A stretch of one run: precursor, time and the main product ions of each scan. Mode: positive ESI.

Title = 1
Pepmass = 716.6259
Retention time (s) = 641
369.3465 100.0;
716.6255 60.8;
369.3734 10.7;
671.5763 7.7;
287.2832 5.1;
671.5609 3.9;
503.3017 2.2

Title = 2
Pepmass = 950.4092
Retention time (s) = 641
950.4163 100.0;
645.9493 48.1;
613.8909 20.6;
651.5500 17.6;
677.5733 10.8;
605.5536 9.0;
577.5241 9.0;
629.5484 7.8;
644.9491 7.6;
627.5380 5.1

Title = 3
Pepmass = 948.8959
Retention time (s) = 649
948.8915 100.0;
88.1127 10.1;
59.0620 1.0;
888.8191 0.8;
580.5327 0.8;
603.5402 0.7;
606.5487 0.7;
936.7869 0.6;
604.5397 0.5;
579.5298 0.5

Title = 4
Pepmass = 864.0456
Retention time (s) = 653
590.5569 100.0;
564.5429 89.1;
563.5414 44.3;
589.5525 39.9;
578.5223 23.0;
846.7983 22.3;
577.5218 9.9;
575.5081 3.2;
846.8369 2.8

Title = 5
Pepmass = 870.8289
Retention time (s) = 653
870.8297 100.0;
582.5438 42.6;
581.5393 32.0;
583.5434 25.2;
580.5358 10.5;
579.5273 1.5;
573.4872 1.2;
597.4933 1.1

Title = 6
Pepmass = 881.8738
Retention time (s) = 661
580.5389 100.0;
608.5710 63.7;
579.5352 54.0;
607.5665 29.1;
552.5045 6.8;
551.5007 3.6;
594.5529 2.7;
636.6072 2.3

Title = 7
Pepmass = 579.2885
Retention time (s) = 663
301.1421 100.0;
579.2936 17.5

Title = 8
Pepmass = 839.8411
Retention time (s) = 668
566.5582 100.0;
565.5543 45.7;
839.8436 31.6;
538.5272 23.3;
822.7962 20.8;
537.5190 14.7;
552.5040 10.2;
579.5316 4.8;
551.4927 4.8;
580.5233 4.1

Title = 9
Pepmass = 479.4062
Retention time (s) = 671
88.1127 100.0;
89.1159 22.3

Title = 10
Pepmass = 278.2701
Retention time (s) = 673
149.0233 100.0;
205.0860 14.4;
158.0115 9.7;
121.0284 4.4;
98.9757 3.8

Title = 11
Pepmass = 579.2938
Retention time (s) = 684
301.1414 100.0;
579.2939 17.4

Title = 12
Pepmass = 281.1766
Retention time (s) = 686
151.0277 100.0;
150.0261 83.7;
149.0232 59.6;
207.0921 16.2;
206.0876 7.7;
205.0868 4.4;
121.0287 4.2;
123.0325 3.7;
122.0315 3.4

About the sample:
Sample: method: reversed-phase LC-MS QTOF positive mode; run type: pooled QC
Dataset: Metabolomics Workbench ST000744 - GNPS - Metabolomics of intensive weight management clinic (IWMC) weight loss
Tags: Metabolomics Workbench, ST000744, MS analysis
Accession: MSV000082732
